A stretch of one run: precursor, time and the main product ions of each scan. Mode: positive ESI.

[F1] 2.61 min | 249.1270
[110.9760:38.5]; [115.0557:100.0]; [121.1015:73.1]; [128.0606:77.0]; [129.0710:50.0]; [130.0610:36.5]; [133.1009:36.5]; [139.0739:82.7]; [141.0681:38.5]; [149.0944:42.3]; [152.0585:38.5]; [153.0752:38.5]; [157.0847:48.1]; [159.0808:48.1]; [168.1073:38.5]; [171.0302:36.5]; [171.0822:36.5]; [175.0972:73.1]; [184.1237:38.5]; [187.0758:82.7]; [188.0707:38.5]; [189.0937:100.0]; [190.0942:40.4]; [191.1030:40.4]; [192.0827:44.3]; [193.1256:42.3]; [204.0790:80.8]; [211.2218:36.5]; [216.0718:50.0]; [219.1189:38.5]; [227.0321:44.3]; [231.0878:51.9]; [231.1246:48.1]; [233.1146:57.7]; [234.0900:42.3]; [238.9423:40.4]

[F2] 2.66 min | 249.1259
[91.0541:35.8]; [109.0741:37.7]; [116.0638:52.8]; [120.0775:41.5]; [121.0664:37.7]; [128.0622:73.6]; [129.0313:39.6]; [129.0742:37.7]; [139.0071:37.7]; [141.0650:37.7]; [143.0563:43.4]; [145.0681:35.8]; [147.0621:49.1]; [155.0518:37.7]; [156.0759:37.7]; [159.0857:47.2]; [161.0494:47.2]; [167.9191:35.8]; [170.0683:45.3]; [173.0575:35.8]; [184.9906:41.5]; [187.0216:37.7]; [189.0928:100.0]; [190.0983:41.5]; [191.0315:43.4]; [199.0723:43.4]; [203.0981:43.4]; [203.1265:35.8]; [204.0800:35.8]; [213.1127:35.8]; [215.1257:32.1]; [217.0811:24.5]; [219.1070:49.1]; [231.1033:24.5]; [232.0737:37.7]; [247.0886:32.1]

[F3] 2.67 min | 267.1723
[105.0677:9.6]; [115.0549:8.2]; [116.0620:6.4]; [122.0748:6.1]; [130.0745:6.4]; [131.0491:5.5]; [131.0832:5.8]; [141.0652:19.5]; [143.0776:5.8]; [145.0678:5.8]; [145.1085:6.1]; [150.0597:5.8]; [156.0620:6.4]; [157.0660:10.2]; [159.0786:5.8]; [161.0594:11.7]; [161.1007:6.7]; [173.0582:17.5]; [174.0673:6.4]; [191.1057:6.7]; [193.1394:7.3]; [207.0213:5.5]; [207.0670:6.1]; [207.0986:8.5]; [208.1269:5.5]; [217.0959:5.5]; [229.1217:6.1]; [236.1018:5.8]; [243.1587:7.3]; [244.0803:6.4]; [247.0963:5.5]; [249.0607:6.4]; [249.1114:100.0]; [250.1191:18.4]; [265.1421:8.5]

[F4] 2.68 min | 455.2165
[123.0763:4.1]; [133.0873:12.1]; [181.0470:5.0]; [185.0069:4.5]; [202.1077:4.7]; [235.8545:4.3]; [239.0887:100.0]; [240.0942:10.6]; [241.0902:3.7]; [249.1131:3.4]; [267.1590:3.2]; [282.1449:4.5]; [299.1308:4.1]; [320.1003:4.7]; [325.1067:5.0]; [368.1684:4.1]; [371.1308:4.5]; [381.2413:6.0]; [383.0524:4.3]; [389.2330:4.5]; [400.1858:4.1]; [410.2389:4.3]; [415.8959:4.1]; [423.1729:4.3]; [430.7193:4.5]; [440.2659:4.1]; [453.2540:5.8]

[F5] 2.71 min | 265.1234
[91.0551:3.9]; [99.0519:4.0]; [103.0549:3.9]; [115.0539:7.4]; [116.0645:4.6]; [117.0748:4.6]; [117.0963:3.5]; [128.0635:12.0]; [131.0522:4.2]; [141.0709:4.6]; [144.0558:8.1]; [145.0654:5.5]; [146.0704:3.9]; [149.0967:4.2]; [157.0592:7.4]; [172.0508:3.7]; [173.0586:6.3]; [175.0786:4.0]; [175.1049:4.0]; [187.0766:6.3]; [189.0897:5.8]; [190.0589:6.0]; [193.1379:4.4]; [204.0758:6.3]; [205.0873:4.4]; [207.0969:5.6]; [210.1568:3.9]; [219.1019:10.0]; [219.1776:7.0]; [219.2159:4.8]; [231.1365:3.9]; [247.0806:3.7]; [248.7491:4.4]; [249.1122:100.0]; [250.1154:8.1]; [252.0493:3.7]

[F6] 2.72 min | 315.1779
[98.9767:7.3]; [105.0351:15.9]; [106.0390:7.3]; [107.0494:14.6]; [109.1031:8.3]; [117.0716:7.9]; [119.0426:7.3]; [120.0824:20.0]; [132.0784:7.9]; [141.0703:6.7]; [149.0229:7.9]; [149.0629:20.3]; [152.0657:6.7]; [158.1142:7.3]; [171.0794:7.9]; [182.0709:10.8]; [199.0737:11.4]; [200.0776:12.4]; [209.1606:7.9]; [211.0745:23.5]; [212.0760:10.5]; [216.1008:7.3]; [225.0902:15.9]; [227.0918:8.9]; [230.0223:8.9]; [236.1108:7.9]; [237.0856:14.6]; [241.0853:12.4]; [247.1336:7.6]; [254.1295:7.0]; [256.8347:8.3]; [268.2051:8.6]; [279.1373:100.0]; [280.1423:30.8]; [281.1389:8.3]; [297.1445:25.7]

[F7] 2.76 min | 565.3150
[95.0856:67.6]; [110.0793:62.2]; [111.0389:62.2]; [115.9931:54.1]; [148.0742:56.8]; [167.0752:54.1]; [171.1238:73.0]; [179.1188:56.8]; [221.0833:54.1]; [226.9962:62.2]; [235.0675:56.8]; [253.1348:54.1]; [287.1462:56.8]; [293.1437:56.8]; [299.9292:67.6]; [300.0394:54.1]; [301.0493:54.1]; [322.1382:51.4]; [323.1489:51.4]; [337.1023:100.0]; [365.1260:35.1]; [384.0962:54.1]; [391.1889:70.3]; [408.1076:54.1]; [441.8736:51.4]; [458.7614:64.9]; [473.1594:75.7]; [475.4370:56.8]; [480.9889:51.4]; [497.2839:59.5]; [507.4930:91.9]; [521.3951:62.2]; [524.0542:70.3]; [546.3057:40.5]; [563.1234:37.8]; [563.1749:51.4]

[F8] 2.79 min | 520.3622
[108.0797:6.9]; [126.0920:7.2]; [133.0851:33.9]; [134.0867:6.6]; [134.8775:6.3]; [135.0946:6.6]; [145.0773:6.3]; [159.1108:7.2]; [161.1183:6.9]; [170.0460:8.1]; [177.1136:21.6]; [178.1169:6.6]; [204.0171:6.3]; [231.0790:6.9]; [239.0866:6.3]; [265.1657:8.4]; [267.1539:6.0]; [284.1521:6.3]; [290.0947:6.3]; [303.2124:7.5]; [305.0569:6.6]; [309.1437:6.0]; [309.1904:6.0]; [337.0993:8.4]; [353.2241:10.2]; [371.2254:11.1]; [415.2551:10.2]; [464.2279:8.4]; [469.5161:8.1]; [498.4990:6.6]; [501.2562:7.2]; [503.3059:100.0]; [504.3108:42.3]; [510.6865:8.7]; [517.2762:7.8]; [518.5838:6.3]

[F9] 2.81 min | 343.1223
[97.0289:5.6]; [105.0341:14.1]; [109.0263:2.9]; [110.0709:2.9]; [118.0858:3.2]; [121.0620:3.7]; [123.0101:3.5]; [127.0419:4.4]; [140.0474:6.2]; [146.0536:2.9]; [153.0554:5.1]; [155.0733:5.0]; [163.0760:50.4]; [164.0765:8.7]; [167.0340:3.1]; [170.0953:2.9]; [180.0298:3.1]; [181.0494:100.0]; [182.0536:11.0]; [183.1123:5.0]; [185.1668:6.3]; [187.1113:2.8]; [199.0598:10.3]; [211.1032:3.4]; [212.1704:2.9]; [214.1355:3.1]; [215.0617:3.7]; [219.1229:2.9]; [229.0766:2.9]; [261.0899:3.2]; [263.9084:2.8]; [269.0981:3.7]; [300.1976:2.9]; [318.9664:3.4]; [325.0907:7.9]; [341.0708:3.1]

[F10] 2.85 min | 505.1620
[107.0836:26.1]; [121.1079:26.1]; [132.0821:27.3]; [133.1008:21.6]; [145.0581:21.6]; [159.0706:30.7]; [165.0485:26.1]; [181.0511:53.4]; [190.0818:22.7]; [195.1782:29.5]; [209.1542:100.0]; [211.1522:21.6]; [214.1820:22.7]; [219.1452:26.1]; [226.9540:21.6]; [267.1610:22.7]; [277.1411:21.6]; [280.0913:22.7]; [283.1513:23.9]; [290.1352:21.6]; [297.1944:25.0]; [307.1578:25.0]; [309.1157:30.7]; [319.1652:23.9]; [333.1169:25.0]; [337.1040:40.9]; [411.1008:34.1]; [423.6880:33.0]; [441.1086:25.0]; [443.1780:26.1]; [445.0928:27.3]; [487.1648:23.9]; [497.1282:22.7]; [502.2390:25.0]; [503.2331:23.9]; [503.2866:29.5]

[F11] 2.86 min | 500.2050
[122.0572:4.8]; [127.0022:5.3]; [138.0336:5.0]; [140.0464:4.8]; [153.0531:8.4]; [155.0740:6.2]; [156.0634:5.0]; [171.0607:6.0]; [181.0498:100.0]; [182.0513:22.0]; [183.0433:5.5]; [191.0836:5.0]; [191.1412:5.7]; [192.1486:6.5]; [193.0481:4.8]; [199.0590:19.4]; [200.0608:5.3]; [201.0631:5.3]; [209.1543:8.6]; [211.0973:5.0]; [213.0720:4.8]; [231.0638:5.3]; [239.0865:6.0]; [248.0596:4.8]; [262.0158:4.8]; [265.0756:4.8]; [267.2065:5.3]; [283.0792:8.1]; [283.1485:7.7]; [285.1348:5.3]; [295.0561:4.8]; [325.0939:16.5]; [343.1024:29.7]; [344.1067:11.5]; [401.2680:4.8]; [417.0276:5.3]

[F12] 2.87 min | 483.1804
[107.0095:6.0]; [122.0308:6.6]; [123.0091:11.4]; [125.0248:5.7]; [137.0578:10.8]; [141.1151:6.0]; [151.0395:16.5]; [153.0526:8.8]; [153.1267:6.6]; [169.0449:6.8]; [170.0252:8.3]; [171.0704:6.6]; [177.0591:6.0]; [181.0495:100.0]; [182.0525:9.7]; [183.0581:5.7]; [199.0602:27.6]; [203.1008:6.0]; [209.1404:6.6]; [225.1043:6.3]; [231.0681:23.9]; [232.0652:10.8]; [240.0958:7.7]; [241.0708:8.5]; [249.0740:9.7]; [269.1534:6.0]; [283.0764:11.1]; [283.1541:9.4]; [285.1918:6.0]; [303.0980:6.8]; [313.0858:10.0]; [325.0909:16.2]; [329.1878:8.3]; [343.1067:12.0]; [421.0892:6.3]; [452.1766:6.0]

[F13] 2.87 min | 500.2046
[109.0636:7.8]; [110.0354:6.8]; [119.0513:6.8]; [137.0612:8.8]; [153.0595:8.8]; [167.0724:7.8]; [171.9777:7.5]; [181.0484:100.0]; [182.0535:17.3]; [191.1431:15.3]; [199.0591:21.7]; [209.0758:6.4]; [209.1535:15.3]; [220.0237:4.7]; [231.0033:8.1]; [235.1093:6.1]; [236.0863:6.4]; [241.0672:6.8]; [261.1082:6.4]; [283.1474:7.1]; [285.0239:7.8]; [286.1091:7.1]; [293.1263:6.4]; [315.1112:6.4]; [325.0924:11.2]; [328.1677:7.1]; [342.0847:6.8]; [343.1011:13.6]; [344.1020:8.8]; [353.1978:6.4]; [356.1632:6.4]; [379.2366:6.4]; [385.1991:7.1]; [410.6815:8.5]; [441.2546:7.8]; [443.1599:4.7]

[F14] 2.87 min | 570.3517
[113.0527:52.3]; [119.0882:52.3]; [120.0643:100.0]; [143.0703:43.2]; [145.0318:43.2]; [159.0806:47.7]; [181.0510:54.5]; [186.0654:36.4]; [187.0486:47.7]; [193.0840:54.5]; [201.1194:52.3]; [219.0924:47.7]; [220.0496:45.5]; [272.1133:43.2]; [282.0311:43.2]; [290.0708:43.2]; [291.0366:45.5]; [295.1790:45.5]; [299.0996:45.5]; [307.1518:45.5]; [309.1116:36.4]; [328.1281:52.3]; [334.2136:43.2]; [341.6730:47.7]; [361.1593:40.9]; [366.1452:79.5]; [393.1974:36.4]; [403.9567:43.2]; [443.1276:45.5]; [460.1884:45.5]; [482.1575:50.0]; [483.3107:50.0]; [549.3240:43.2]; [551.3320:40.9]; [567.7988:45.5]; [568.7887:29.6]

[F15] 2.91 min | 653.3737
[113.9890:47.8]; [137.0590:100.0]; [138.0173:47.8]; [139.0539:45.7]; [143.0728:43.5]; [176.1061:52.2]; [181.0476:82.6]; [182.0468:47.8]; [194.0827:41.3]; [208.1068:41.3]; [239.1512:43.5]; [276.1525:45.7]; [278.1715:41.3]; [289.0695:45.7]; [295.0870:43.5]; [327.1601:34.8]; [333.1824:41.3]; [337.1056:89.1]; [338.1154:52.2]; [365.1988:54.3]; [489.0889:43.5]; [536.0093:41.3]; [566.1896:47.8]; [589.2021:43.5]; [621.2885:32.6]; [633.3695:73.9]; [650.3771:73.9]; [651.3901:63.0]

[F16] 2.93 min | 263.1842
[93.0704:3.8]; [100.9925:3.2]; [115.0827:3.8]; [127.9968:3.7]; [128.0598:3.7]; [129.0200:3.2]; [131.0855:3.8]; [133.1034:2.9]; [143.1037:2.9]; [145.0162:5.1]; [147.0103:3.8]; [149.0482:6.5]; [151.1209:2.9]; [154.0773:4.3]; [163.0296:3.1]; [174.1224:3.1]; [175.9795:4.0]; [177.1260:2.9]; [181.0369:2.9]; [182.1063:100.0]; [183.1080:3.5]; [184.1047:3.2]; [190.1092:3.5]; [191.0369:5.5]; [191.1413:3.2]; [208.1068:2.9]; [217.0490:5.4]; [219.0920:6.5]; [223.0831:4.3]; [225.0681:3.5]; [227.1635:36.3]; [228.1701:5.7]; [232.0336:5.4]; [237.1055:6.5]; [247.0886:3.2]; [253.0540:3.1]

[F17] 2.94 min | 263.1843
[99.0440:3.3]; [113.0307:5.3]; [118.1312:3.7]; [120.0774:4.6]; [133.1031:4.0]; [141.0019:3.7]; [141.0656:3.9]; [145.0207:6.3]; [146.0159:4.6]; [151.1111:3.7]; [154.0762:7.6]; [156.0684:3.9]; [162.9937:3.5]; [165.0434:3.5]; [165.0613:4.2]; [169.1036:5.3]; [182.1057:100.0]; [183.1096:4.4]; [183.1346:3.9]; [184.1020:4.4]; [191.0396:3.7]; [193.0813:3.9]; [193.9857:3.9]; [197.1162:3.5]; [205.1261:3.9]; [209.1544:6.2]; [219.0889:6.5]; [221.1629:4.0]; [222.1545:3.7]; [225.1199:3.9]; [227.1651:10.7]; [232.0371:5.5]; [235.0630:9.5]; [242.0747:3.5]; [243.1234:5.6]; [243.1772:3.5]

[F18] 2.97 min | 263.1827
[97.0998:7.7]; [107.0861:7.7]; [109.0263:6.2]; [125.0969:9.9]; [126.0987:7.1]; [127.1121:6.8]; [128.9680:8.4]; [129.0019:6.8]; [133.0916:6.2]; [146.0103:6.5]; [157.0859:6.5]; [167.0463:6.8]; [171.0994:15.8]; [175.0760:6.5]; [182.1057:24.8]; [183.1079:7.4]; [189.1113:14.6]; [190.1213:9.0]; [202.1048:8.1]; [207.0612:8.1]; [209.1559:15.2]; [211.1262:7.4]; [217.0504:6.5]; [222.0153:6.8]; [225.1337:6.5]; [227.1270:91.7]; [227.1641:39.3]; [228.1308:9.3]; [228.1679:7.7]; [233.0415:7.1]; [235.0644:12.1]; [243.1189:10.2]; [245.1373:100.0]; [246.1430:20.4]; [247.1399:6.8]; [261.1361:14.6]

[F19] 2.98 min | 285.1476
[103.0757:64.5]; [109.1010:46.7]; [111.1121:48.9]; [114.0934:44.5]; [117.0962:48.9]; [121.0620:51.1]; [133.1008:46.7]; [135.1200:44.5]; [137.0589:44.5]; [149.0967:42.2]; [155.1012:42.2]; [163.0698:100.0]; [164.1532:62.3]; [173.1511:46.7]; [174.1591:46.7]; [183.1009:88.9]; [185.1114:46.7]; [187.1663:40.0]; [204.1165:44.5]; [205.1973:46.7]; [213.0459:51.1]; [229.1217:46.7]; [234.2145:44.5]; [243.1865:42.2]; [245.0783:48.9]; [251.1599:46.7]; [265.2537:46.7]; [269.1143:48.9]; [270.1389:48.9]; [275.0863:46.7]; [283.0772:51.1]; [283.1193:33.3]

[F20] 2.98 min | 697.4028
[112.0508:40.4]; [133.0825:40.4]; [140.1438:42.5]; [181.0442:48.9]; [200.0608:57.4]; [213.1590:46.8]; [285.1348:51.1]; [302.1573:59.5]; [316.9598:40.4]; [319.0906:40.4]; [325.1911:38.3]; [337.1022:44.7]; [353.2016:40.4]; [366.2480:40.4]; [367.1427:44.7]; [372.1271:40.4]; [416.0862:44.7]; [518.2080:44.7]; [568.8039:40.4]; [591.3466:40.4]; [601.3724:44.7]; [608.7569:46.8]; [617.7618:53.2]; [623.2442:53.2]; [638.5548:40.4]; [656.1732:46.8]; [663.2866:46.8]; [676.3706:46.8]; [677.3129:46.8]; [680.2758:40.4]; [693.4138:63.8]; [694.4122:100.0]

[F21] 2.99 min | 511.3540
[135.0784:7.1]; [137.0589:6.8]; [137.0962:6.8]; [138.0242:5.9]; [146.0416:7.1]; [152.0486:6.2]; [161.0653:5.0]; [167.0314:5.6]; [167.0665:5.3]; [167.0879:7.4]; [175.0838:7.1]; [181.0489:19.1]; [201.0688:7.4]; [203.0130:6.2]; [222.0805:7.9]; [227.0679:6.5]; [261.0844:5.6]; [267.1564:100.0]; [268.1570:22.4]; [269.1561:6.2]; [283.1006:5.9]; [285.1281:14.4]; [285.1583:7.4]; [307.2101:5.9]; [311.0798:6.2]; [325.0838:5.3]; [343.1088:3.8]; [355.1999:5.3]; [357.1546:8.5]; [363.1196:6.5]; [427.1285:5.9]; [463.1747:6.5]; [464.1807:5.9]; [504.7440:5.9]; [505.5818:5.6]; [509.2636:5.0]

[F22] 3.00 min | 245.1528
[97.1038:10.1]; [103.0771:7.4]; [107.0875:7.1]; [109.1031:7.7]; [111.0807:8.8]; [120.9789:8.8]; [123.0785:12.5]; [125.0953:100.0]; [126.1000:8.4]; [133.0963:7.1]; [134.9006:7.1]; [135.0800:18.2]; [153.0913:7.4]; [163.1181:6.7]; [165.0664:8.1]; [171.1012:50.1]; [172.0996:11.8]; [185.1142:25.9]; [189.0854:7.7]; [189.1128:58.6]; [190.1124:13.1]; [191.1048:8.1]; [193.0896:7.4]; [193.1283:7.4]; [193.1476:6.7]; [198.1844:15.8]; [199.1872:7.1]; [200.1368:7.4]; [214.0861:7.1]; [219.0040:7.4]; [219.0956:10.4]; [220.0232:9.1]; [225.1586:6.7]; [227.1274:39.0]; [227.1668:7.7]; [228.1267:8.1]

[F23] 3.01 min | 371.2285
[105.0702:5.1]; [106.0697:3.8]; [107.0844:8.8]; [109.0630:4.7]; [109.1057:6.3]; [117.0713:4.3]; [121.1011:8.3]; [122.0743:8.8]; [133.1009:91.7]; [134.1040:9.4]; [135.0807:11.3]; [136.0835:3.4]; [137.0959:37.6]; [138.0993:6.1]; [143.0847:4.0]; [145.0486:3.1]; [147.1162:5.3]; [149.1308:13.2]; [150.1381:3.3]; [151.1097:3.4]; [173.1309:10.4]; [191.0891:3.1]; [191.1435:100.0]; [192.1465:16.7]; [193.1466:5.1]; [208.0973:3.3]; [209.1535:56.7]; [210.1578:7.7]; [237.0895:3.3]; [297.0403:3.1]; [312.2241:3.1]; [324.1752:3.1]; [337.1716:3.1]; [348.1548:5.1]; [355.2972:3.7]; [369.2234:10.7]

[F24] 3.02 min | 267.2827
[102.0502:20.5]; [103.0575:24.8]; [109.0990:32.5]; [115.0545:38.5]; [116.0637:16.2]; [128.0644:16.2]; [132.0547:16.2]; [155.0592:28.2]; [156.0602:23.9]; [158.1092:17.9]; [167.1073:17.1]; [173.0575:90.6]; [174.0628:32.5]; [175.0655:19.7]; [179.1080:17.1]; [185.1163:17.1]; [190.0625:64.9]; [191.1001:35.9]; [199.0385:17.1]; [202.0567:17.9]; [203.0717:33.3]; [204.0739:18.8]; [205.0868:100.0]; [206.0905:54.7]; [207.0997:17.1]; [209.1154:33.3]; [210.1106:18.8]; [214.0744:17.9]; [217.0851:19.7]; [218.0940:19.7]; [222.1457:17.1]; [235.0909:19.7]; [245.0379:17.1]; [248.2476:18.8]; [249.1478:29.1]; [265.1400:68.4]

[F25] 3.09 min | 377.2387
[95.0488:7.3]; [97.0577:6.9]; [97.1018:7.7]; [105.0709:7.7]; [119.0471:7.3]; [121.0643:15.3]; [121.1037:8.8]; [123.0404:9.1]; [125.0959:13.9]; [126.1010:9.1]; [139.0470:6.9]; [140.0451:8.4]; [149.0587:8.4]; [150.0672:9.9]; [158.9956:7.3]; [170.0565:8.4]; [171.1018:82.1]; [173.1074:13.9]; [174.1173:8.0]; [175.0051:7.7]; [175.1472:8.8]; [179.0713:11.3]; [185.1160:9.5]; [186.1174:8.0]; [189.1125:100.0]; [190.1139:18.6]; [193.0842:8.0]; [199.0948:7.3]; [208.0783:9.9]; [216.1391:9.9]; [217.1223:7.3]; [221.1306:7.3]; [248.1401:76.3]; [249.1383:8.4]; [251.0782:7.7]; [375.2047:16.8]

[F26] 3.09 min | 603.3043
[121.0621:3.0]; [138.0688:3.0]; [153.0236:6.2]; [171.0354:3.0]; [181.0558:3.6]; [188.0672:3.5]; [191.0398:5.4]; [198.0246:3.2]; [201.0859:3.2]; [209.0493:19.2]; [217.0854:3.5]; [227.0582:54.2]; [227.1340:3.5]; [228.0584:8.7]; [245.0696:35.5]; [246.0698:6.5]; [252.0337:3.8]; [263.0815:29.7]; [264.0891:9.2]; [278.1386:3.3]; [313.8565:3.5]; [319.1514:4.3]; [321.0473:3.2]; [349.1447:4.0]; [359.1830:3.8]; [413.1288:3.5]; [413.2607:3.5]; [414.2687:4.8]; [415.0775:3.2]; [415.1646:100.0]; [416.1642:17.9]; [417.9664:4.3]; [433.1742:9.0]; [456.1845:3.2]; [511.1768:3.6]; [524.3273:4.0]

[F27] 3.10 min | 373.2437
[103.0529:4.4]; [105.0680:5.5]; [107.0861:5.5]; [109.1004:20.9]; [119.0471:5.1]; [119.0848:13.2]; [122.0704:9.0]; [123.1227:4.4]; [125.0917:4.4]; [132.0959:4.4]; [133.1017:19.2]; [135.1155:26.0]; [136.1189:7.7]; [137.0972:16.3]; [138.1038:5.1]; [151.1110:8.1]; [164.0642:4.6]; [165.1619:5.1]; [175.1486:18.1]; [176.1497:15.9]; [185.1158:16.7]; [186.1173:7.5]; [187.1168:4.6]; [189.1074:6.6]; [191.1461:11.9]; [193.1589:42.1]; [194.1623:10.4]; [201.0858:5.3]; [206.0955:4.8]; [209.1524:8.4]; [211.1692:100.0]; [212.1732:22.2]; [230.0949:5.9]; [245.0722:8.1]; [310.1585:5.3]; [356.1786:5.1]

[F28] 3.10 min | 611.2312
[134.0706:7.7]; [147.0642:11.6]; [148.0669:8.8]; [149.0677:8.1]; [153.0197:18.6]; [153.0801:7.4]; [165.0512:7.7]; [166.0283:9.1]; [169.0986:8.8]; [177.0539:13.3]; [195.0291:10.5]; [197.1275:9.8]; [221.1306:7.4]; [225.0802:8.1]; [234.9913:8.4]; [239.0744:7.4]; [262.1287:7.4]; [264.0571:12.3]; [267.1190:8.8]; [280.0084:10.2]; [281.0746:7.4]; [285.0780:11.2]; [297.1775:8.1]; [303.0858:100.0]; [304.0933:17.5]; [305.0882:20.3]; [339.2120:8.8]; [345.0959:19.3]; [369.1032:10.5]; [409.1283:7.4]; [416.1676:7.4]; [431.1337:19.7]; [432.1440:8.8]; [449.1397:18.9]; [450.1407:13.0]; [465.1388:16.5]

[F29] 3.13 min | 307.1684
[181.0530:73.1]; [185.0501:92.3]; [205.0094:73.1]; [219.0864:76.9]; [223.0593:88.5]; [235.1100:73.1]; [249.1695:76.9]; [270.1069:73.1]; [277.1148:100.0]; [287.1629:84.6]; [305.1329:53.8]

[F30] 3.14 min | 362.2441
[102.0674:10.0]; [105.0349:9.2]; [107.0404:9.2]; [124.0821:12.7]; [127.0807:9.6]; [133.0858:100.0]; [137.0613:9.6]; [143.0847:9.2]; [146.0931:12.7]; [155.0989:27.1]; [157.0984:12.7]; [163.0748:51.1]; [164.0810:17.0]; [164.1023:10.5]; [166.0846:10.0]; [177.1125:57.7]; [199.1242:34.9]; [205.1204:11.4]; [221.1381:37.5]; [243.1531:18.3]; [244.1548:9.2]; [265.1655:19.2]; [268.0978:12.7]; [283.1676:9.6]; [287.1700:10.0]; [303.1362:9.2]; [309.2052:9.6]; [318.1893:10.0]; [319.1511:11.8]; [324.2181:9.2]; [325.1961:10.0]; [328.0887:9.2]; [340.7055:9.6]; [343.1556:9.2]; [345.2583:9.2]; [349.2076:10.5]

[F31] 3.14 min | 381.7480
[107.0466:8.7]; [109.1010:9.4]; [133.0883:22.4]; [146.0920:8.7]; [181.0262:7.9]; [185.1096:9.1]; [188.1052:9.4]; [190.0928:10.2]; [205.1204:9.1]; [210.1127:11.0]; [221.1347:15.4]; [227.1099:9.1]; [232.1257:10.6]; [241.1384:9.1]; [243.0625:8.3]; [252.1061:8.3]; [254.1368:15.4]; [255.1425:11.0]; [261.0288:9.1]; [263.1467:8.7]; [285.2222:7.9]; [291.1148:8.7]; [305.1576:8.7]; [351.1978:9.4]; [359.1827:12.6]; [362.2238:48.4]; [362.7224:17.7]; [363.2249:9.1]; [370.7325:12.2]; [371.1996:8.3]; [371.2435:8.7]; [372.1885:9.1]; [373.2122:100.0]; [373.7134:13.4]; [374.2229:15.4]; [379.6706:10.6]

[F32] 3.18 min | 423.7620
[117.0920:6.7]; [133.0862:18.3]; [157.1308:8.6]; [196.1071:7.3]; [197.1125:7.0]; [226.0844:9.2]; [230.1151:10.1]; [251.1663:7.0]; [252.1254:7.0]; [253.0483:7.3]; [265.1210:7.0]; [318.1762:7.0]; [318.6612:7.3]; [340.1803:10.1]; [347.1591:12.2]; [393.2117:12.8]; [393.7107:8.6]; [404.2333:34.3]; [404.7379:21.4]; [411.2179:7.0]; [412.4242:8.0]; [412.7482:19.9]; [413.1190:8.3]; [413.2433:36.7]; [414.6722:7.0]; [415.2249:100.0]; [415.7260:48.0]; [416.2193:17.1]; [417.2389:7.6]; [421.2524:9.8]; [421.7568:9.8]; [422.2576:10.7]

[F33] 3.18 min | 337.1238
[114.0867:29.7]; [130.0564:25.7]; [133.0665:29.7]; [157.0784:27.0]; [174.0752:27.0]; [181.1520:28.4]; [191.1056:29.7]; [203.0868:31.1]; [214.0221:27.0]; [227.1214:25.7]; [242.0871:27.0]; [253.7851:37.8]; [258.0853:29.7]; [285.1584:31.1]; [289.0865:27.0]; [295.0494:28.4]; [303.1639:25.7]; [315.6693:27.0]; [316.0579:27.0]; [319.0661:25.7]; [335.1851:100.0]; [335.2214:37.8]

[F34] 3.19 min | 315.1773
[103.0509:8.1]; [105.0351:22.7]; [105.0705:21.0]; [107.0488:100.0]; [108.0526:12.3]; [116.0659:5.0]; [121.0227:4.2]; [121.0730:4.4]; [130.0632:5.0]; [133.0658:55.9]; [134.0686:8.7]; [141.0704:6.4]; [143.0847:4.4]; [145.0630:4.4]; [147.0838:4.6]; [149.0588:40.3]; [150.0641:6.0]; [151.0662:4.6]; [163.1131:4.8]; [173.0694:4.2]; [174.1408:4.4]; [177.0952:6.2]; [178.0913:8.9]; [191.1058:11.4]; [193.0841:4.8]; [197.1526:4.4]; [232.9324:4.2]; [235.0734:5.2]; [235.1740:4.6]; [255.2378:5.0]; [263.0708:4.6]; [271.0684:4.2]; [281.1772:4.2]; [297.1479:7.7]; [299.1952:7.5]; [312.6704:5.0]

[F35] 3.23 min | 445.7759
[96.0457:3.8]; [99.0480:5.3]; [125.0944:3.8]; [133.0848:6.9]; [177.1075:3.7]; [200.1452:4.4]; [233.0780:100.0]; [233.1135:3.8]; [234.0817:15.0]; [258.2067:3.5]; [260.1079:3.8]; [273.0874:3.8]; [274.1376:3.5]; [302.0884:3.7]; [311.1816:4.4]; [318.7003:5.3]; [331.1743:5.7]; [349.1884:3.7]; [372.1158:4.2]; [391.1887:4.2]; [395.0755:4.6]; [415.7187:3.7]; [426.2117:4.4]; [426.2483:10.6]; [426.7502:3.8]; [434.7581:7.3]; [435.2591:17.6]; [435.7605:13.0]; [436.2577:3.8]; [437.2386:38.0]; [437.7386:18.5]; [438.2401:6.4]; [442.8811:5.1]; [443.2758:11.3]; [443.7853:4.6]; [444.2691:4.6]

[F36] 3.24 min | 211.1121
[97.1027:2.8]; [99.0440:2.6]; [105.0335:50.0]; [106.0359:8.1]; [109.0616:2.3]; [124.0487:2.5]; [125.0961:2.1]; [127.0068:2.6]; [133.0642:2.3]; [133.1021:2.4]; [144.9648:2.8]; [145.0965:2.2]; [149.0602:100.0]; [150.0625:19.1]; [151.0642:2.0]; [151.0941:3.1]; [194.0827:2.5]

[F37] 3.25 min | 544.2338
[95.0468:8.0]; [125.0577:12.2]; [133.0844:8.4]; [138.0312:8.6]; [138.0616:4.9]; [140.0483:5.5]; [141.0538:6.0]; [153.0539:15.9]; [154.0598:8.9]; [155.0641:4.9]; [161.0966:8.2]; [181.0502:100.0]; [182.0499:8.0]; [185.0805:40.3]; [199.0579:17.5]; [201.1223:5.1]; [207.1011:5.1]; [219.1216:5.1]; [231.0627:6.6]; [233.0735:6.0]; [243.1244:7.5]; [246.9344:5.3]; [276.0995:5.1]; [287.1411:8.6]; [307.1718:8.4]; [325.0940:10.4]; [333.1698:7.3]; [337.1020:41.2]; [338.1125:7.5]; [343.1014:35.8]; [344.1029:10.8]; [382.2238:5.1]; [383.2234:6.0]; [437.2297:5.1]; [481.2718:5.5]; [498.4923:5.1]

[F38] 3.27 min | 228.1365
[96.0593:1.2]; [105.0332:19.7]; [106.0394:1.9]; [107.0856:1.1]; [108.0837:1.4]; [117.0682:1.1]; [117.0897:1.1]; [138.9624:1.2]; [145.9319:1.2]; [146.1040:1.1]; [149.0594:100.0]; [150.0627:11.8]; [151.0671:2.6]; [155.0210:1.2]; [181.0368:2.0]; [191.1770:1.0]; [196.1404:1.2]; [209.1566:2.0]; [211.0958:3.2]; [212.0950:1.6]

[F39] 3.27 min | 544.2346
[97.0321:8.4]; [103.0528:8.4]; [120.0752:8.8]; [129.1035:9.6]; [133.0825:19.3]; [137.0953:14.2]; [138.0310:9.6]; [139.0374:8.8]; [140.0450:13.0]; [151.0744:10.0]; [153.0536:16.7]; [181.0500:76.2]; [182.0531:21.3]; [185.0795:26.0]; [199.0603:26.4]; [203.0640:8.4]; [206.1124:8.8]; [215.0178:8.4]; [222.0893:8.8]; [228.0876:8.8]; [233.0815:17.2]; [234.0928:10.5]; [243.1213:10.0]; [311.1078:23.0]; [316.6695:13.0]; [317.1863:9.2]; [325.0955:14.2]; [337.1042:100.0]; [337.2007:8.4]; [343.1028:33.9]; [353.2127:9.2]; [415.7333:10.0]; [498.9989:8.8]; [507.4948:10.0]; [508.0043:12.1]; [524.3130:9.6]

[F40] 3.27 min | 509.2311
[97.0634:8.1]; [111.0471:9.7]; [129.0786:8.9]; [132.0775:8.9]; [138.0312:8.1]; [149.0166:8.5]; [153.0557:7.4]; [162.0736:7.4]; [165.0907:8.9]; [171.0664:8.5]; [181.0497:100.0]; [182.0527:7.4]; [199.0592:14.3]; [200.0679:5.8]; [201.0828:7.8]; [217.1073:8.1]; [221.0903:8.5]; [233.0816:11.2]; [258.1139:7.8]; [300.9898:5.8]; [303.1153:9.7]; [305.0325:7.4]; [313.0500:7.8]; [316.0330:10.5]; [325.0974:11.6]; [343.1017:28.7]; [345.1068:7.8]; [385.1913:9.3]; [415.1012:8.1]; [470.2485:7.8]; [473.2842:10.1]; [478.7758:8.9]; [479.1631:8.1]; [495.1751:8.5]; [507.2177:5.8]; [507.2647:6.6]

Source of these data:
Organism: Homo sapiens
Mass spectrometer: maXis
Preparation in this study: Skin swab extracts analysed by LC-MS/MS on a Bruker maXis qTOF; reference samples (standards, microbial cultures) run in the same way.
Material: skin swab
Data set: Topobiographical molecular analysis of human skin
